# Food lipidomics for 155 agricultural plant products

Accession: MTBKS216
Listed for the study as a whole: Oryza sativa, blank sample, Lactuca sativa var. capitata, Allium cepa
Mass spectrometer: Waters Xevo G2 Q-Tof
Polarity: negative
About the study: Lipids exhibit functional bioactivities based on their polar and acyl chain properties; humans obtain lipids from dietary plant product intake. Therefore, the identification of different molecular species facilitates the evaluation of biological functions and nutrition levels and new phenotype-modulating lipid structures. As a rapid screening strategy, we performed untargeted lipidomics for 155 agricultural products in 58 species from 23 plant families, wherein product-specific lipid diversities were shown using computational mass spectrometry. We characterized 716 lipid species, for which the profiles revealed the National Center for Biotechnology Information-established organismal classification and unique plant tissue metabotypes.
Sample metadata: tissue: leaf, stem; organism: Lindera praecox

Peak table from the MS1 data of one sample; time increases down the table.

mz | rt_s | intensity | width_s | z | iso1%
109.041 | 836 | 7.1e2 | 2 | - | -
197.804 | 836 | 5.3e2 | 2 | - | -
187.860 | 836 | 2.9e2 | 3 | - | -
162.842 | 837 | 1.6e2 | 2 | - | -
178.972 | 837 | 1.7e2 | 2 | - | -
276.743 | 838 | 1.6e2 | 1 | - | -
134.033 | 838 | 1.3e2 | 3 | - | -
121.042 | 839 | 4.3e2 | 1 | - | -
221.843 | 839 | 6.1e2 | 1 | - | -
189.860 | 839 | 2.4e2 | 2 | - | -
142.883 | 839 | 1.7e2 | 2 | - | -
141.867 | 839 | 1.4e2 | 1 | - | -
210.945 | 839 | 3.5e2 | 1 | - | -
178.979 | 839 | 2.1e2 | 2 | - | -
180.921 | 839 | 4.6e2 | 2 | - | -
341.053 | 839 | 2.9e2 | 2 | - | -
324.712 | 839 | 2.5e2 | 3 | - | -
320.712 | 840 | 3.9e2 | 3 | - | -
243.898 | 840 | 1.9e2 | 2 | - | -
263.890 | 840 | 2.4e2 | 3 | - | -
322.711 | 841 | 4.2e2 | 2 | - | -
142.880 | 841 | 2.0e2 | 3 | - | -
253.000 | 841 | 1.4e2 | 2 | - | -
261.895 | 841 | 2.3e2 | 2 | - | -
146.963 | 841 | 1.5e2 | 2 | - | -
324.717 | 841 | 1.8e2 | 2 | - | -
219.846 | 841 | 5.9e2 | 5 | - | -
141.869 | 841 | 1.7e2 | 4 | - | -
123.056 | 842 | 1.8e2 | 2 | - | -
195.808 | 842 | 2.1e2 | 2 | - | -
137.010 | 842 | 1.9e2 | 2 | - | -
134.034 | 842 | 1.8e2 | 3 | - | -
178.979 | 843 | 2.0e2 | 2 | - | -
121.038 | 843 | 3.1e2 | 2 | - | -
134.865 | 843 | 4.5e2 | 5 | - | -
210.947 | 843 | 4.2e2 | 4 | - | -
276.742 | 843 | 2.0e2 | 1 | - | -
341.049 | 844 | 2.5e2 | 2 | - | -
134.988 | 844 | 1.6e2 | 2 | - | -
107.027 | 844 | 1.9e2 | 3 | - | -
257.817 | 845 | 2.4e2 | 2 | - | -
210.953 | 845 | 4.8e2 | 3 | - | -
182.955 | 846 | 2.8e2 | 3 | - | -
142.881 | 846 | 2.3e2 | 3 | - | -
669.441 | 846 | 1.4e2 | 1 | - | -
182.840 | 846 | 1.4e2 | 2 | - | -
219.846 | 846 | 6.3e2 | 2 | - | -
132.869 | 846 | 3.4e2 | 4 | - | -
324.708 | 846 | 1.6e2 | 1 | - | -
182.918 | 847 | 2.8e2 | 2 | - | -
144.881 | 847 | 7.2e2 | 2 | - | -
221.846 | 847 | 4.3e2 | 4 | - | -
671.472 | 847 | 1.3e2 | 3 | - | -
210.952 | 848 | 3.3e2 | 2 | - | -
197.809 | 849 | 3.0e2 | 1 | - | -
132.865 | 849 | 2.4e2 | 2 | - | -
162.840 | 849 | 2.1e2 | 4 | - | -
130.042 | 849 | 1.9e2 | 2 | - | -
199.805 | 849 | 1.6e2 | 2 | - | -
160.843 | 849 | 1.5e2 | 1 | - | -
256.959 | 849 | 1.4e2 | 2 | - | -
136.862 | 849 | 2.2e2 | 2 | - | -
102.948 | 849 | 1.4e2 | 4 | - | -
197.805 | 849 | 3.4e2 | 2 | - | -
320.712 | 849 | 2.6e2 | 4 | - | -
324.713 | 849 | 1.5e2 | 2 | - | -
132.870 | 850 | 3.5e2 | 2 | - | -
195.813 | 850 | 3.0e2 | 4 | - | -
324.708 | 850 | 2.1e2 | 1 | - | -
134.034 | 850 | 1.5e2 | 2 | - | -
116.027 | 850 | 1.3e2 | 3 | - | -
322.714 | 851 | 3.3e2 | 2 | - | -
178.980 | 851 | 2.7e2 | 4 | - | -
106.039 | 851 | 1.6e2 | 3 | - | -
168.884 | 851 | 1.6e2 | 1 | - | -
221.844 | 851 | 4.0e2 | 1 | - | -
210.951 | 851 | 3.7e2 | 2 | - | -
100.933 | 852 | 1.7e2 | 1 | - | -
320.717 | 852 | 3.4e2 | 2 | - | -
174.953 | 852 | 1.3e2 | 3 | - | -
132.866 | 853 | 3.9e2 | 3 | - | -
176.844 | 853 | 7.1e2 | 4 | - | -
134.867 | 853 | 3.6e2 | 6 | - | -
182.924 | 853 | 1.9e2 | 2 | - | -
187.858 | 853 | 3.4e2 | 1 | - | -
107.027 | 853 | 2.7e2 | 2 | - | -
168.892 | 853 | 1.7e2 | 2 | - | -
322.716 | 853 | 3.2e2 | 2 | - | -
160.842 | 854 | 2.2e2 | 4 | - | -
182.920 | 854 | 1.4e2 | 2 | - | -
109.040 | 854 | 3.9e2 | 2 | - | -
182.955 | 854 | 3.1e2 | 2 | - | -
100.930 | 854 | 1.4e2 | 7 | - | -
252.996 | 854 | 2.3e2 | 1 | - | -
134.862 | 855 | 4.7e2 | 5 | - | -
109.036 | 855 | 2.7e2 | 2 | - | -
324.714 | 855 | 2.1e2 | 3 | - | -
180.924 | 855 | 1.9e2 | 1 | - | -
195.807 | 855 | 4.3e2 | 2 | - | -
162.838 | 855 | 2.9e2 | 2 | - | -
219.848 | 856 | 5.7e2 | 4 | - | -
141.867 | 856 | 2.2e2 | 3 | - | -
206.975 | 856 | 1.4e2 | 2 | - | -
180.840 | 857 | 7.2e2 | 6 | - | -
322.718 | 857 | 3.2e2 | 2 | - | -
137.011 | 857 | 1.8e2 | 3 | - | -
210.953 | 857 | 3.3e2 | 1 | - | -
320.717 | 857 | 3.6e2 | 4 | - | -
223.837 | 857 | 1.5e2 | 2 | - | -
318.716 | 858 | 4.5e2 | 2 | - | -
116.023 | 858 | 1.4e2 | 3 | - | -
221.844 | 858 | 6.0e2 | 6 | - | -
219.844 | 858 | 5.5e2 | 3 | - | -
136.051 | 859 | 2.1e2 | 2 | - | -
134.865 | 859 | 2.0e2 | 2 | - | -
158.977 | 859 | 2.3e2 | 2 | - | -
295.044 | 859 | 1.7e2 | 2 | - | -
136.860 | 859 | 2.5e2 | 2 | - | -
144.878 | 859 | 2.1e2 | 4 | - | -
199.801 | 859 | 1.9e2 | 3 | - | -
195.813 | 859 | 5.1e2 | 1 | - | -
178.975 | 859 | 3.0e2 | 1 | - | -
322.707 | 859 | 1.9e2 | 3 | - | -
199.806 | 859 | 1.7e2 | 3 | - | -
219.848 | 860 | 5.7e2 | 2 | - | -
125.869 | 860 | 2.7e2 | 2 | - | -
180.836 | 860 | 4.9e2 | 2 | - | -
107.026 | 860 | 1.9e2 | 4 | - | -
148.048 | 860 | 1.5e2 | 1 | - | -
134.033 | 861 | 1.7e2 | 3 | - | -
210.950 | 861 | 3.6e2 | 3 | - | -
324.716 | 861 | 2.8e2 | 2 | - | -
187.865 | 861 | 2.4e2 | 2 | - | -
168.886 | 861 | 1.6e2 | 4 | - | -
182.922 | 861 | 1.4e2 | 2 | - | -
276.746 | 861 | 3.3e2 | 2 | - | -
195.805 | 861 | 2.5e2 | 2 | - | -
100.935 | 862 | 5.8e2 | 2 | - | -
320.720 | 862 | 4.7e2 | 3 | - | -
167.877 | 862 | 1.5e2 | 2 | - | -
320.712 | 862 | 3.5e2 | 4 | - | -
144.883 | 862 | 1.7e2 | 1 | - | -
146.936 | 862 | 1.6e2 | 2 | - | -
162.843 | 862 | 3.1e2 | 1 | - | -
324.712 | 862 | 2.3e2 | 1 | - | -
197.805 | 863 | 3.1e2 | 5 | - | -
178.973 | 863 | 2.7e2 | 2 | - | -
142.875 | 863 | 1.4e2 | 1 | - | -
180.840 | 863 | 4.1e2 | 3 | - | -
107.026 | 863 | 2.0e2 | 3 | - | -
257.819 | 864 | 2.5e2 | 4 | - | -
221.839 | 864 | 4.0e2 | 3 | - | -
132.870 | 864 | 3.8e2 | 2 | - | -
324.717 | 864 | 1.7e2 | 2 | - | -
136.862 | 864 | 1.5e2 | 2 | - | -
136.053 | 864 | 1.4e2 | 2 | - | -
210.950 | 864 | 2.2e2 | 2 | - | -
134.866 | 864 | 2.2e2 | 4 | - | -
106.040 | 864 | 1.5e2 | 3 | - | -
180.837 | 865 | 5.9e2 | 2 | - | -
195.808 | 865 | 2.8e2 | 3 | - | -
255.823 | 865 | 3.0e2 | 2 | - | -
160.842 | 865 | 2.9e2 | 3 | - | -
132.864 | 866 | 1.8e2 | 1 | - | -
141.868 | 866 | 1.8e2 | 2 | - | -
182.918 | 866 | 1.7e2 | 3 | - | -
178.976 | 866 | 2.0e2 | 2 | - | -
206.972 | 866 | 3.1e2 | 2 | - | -
132.866 | 867 | 2.0e2 | 1 | - | -
127.871 | 867 | 1.5e2 | 5 | - | -
142.882 | 867 | 2.1e2 | 5 | - | -
320.716 | 867 | 3.4e2 | 4 | - | -
164.837 | 867 | 1.4e2 | 3 | - | -
134.861 | 868 | 2.9e2 | 2 | - | -
189.859 | 868 | 1.4e2 | 2 | - | -
195.905 | 869 | 1.8e2 | 2 | - | -
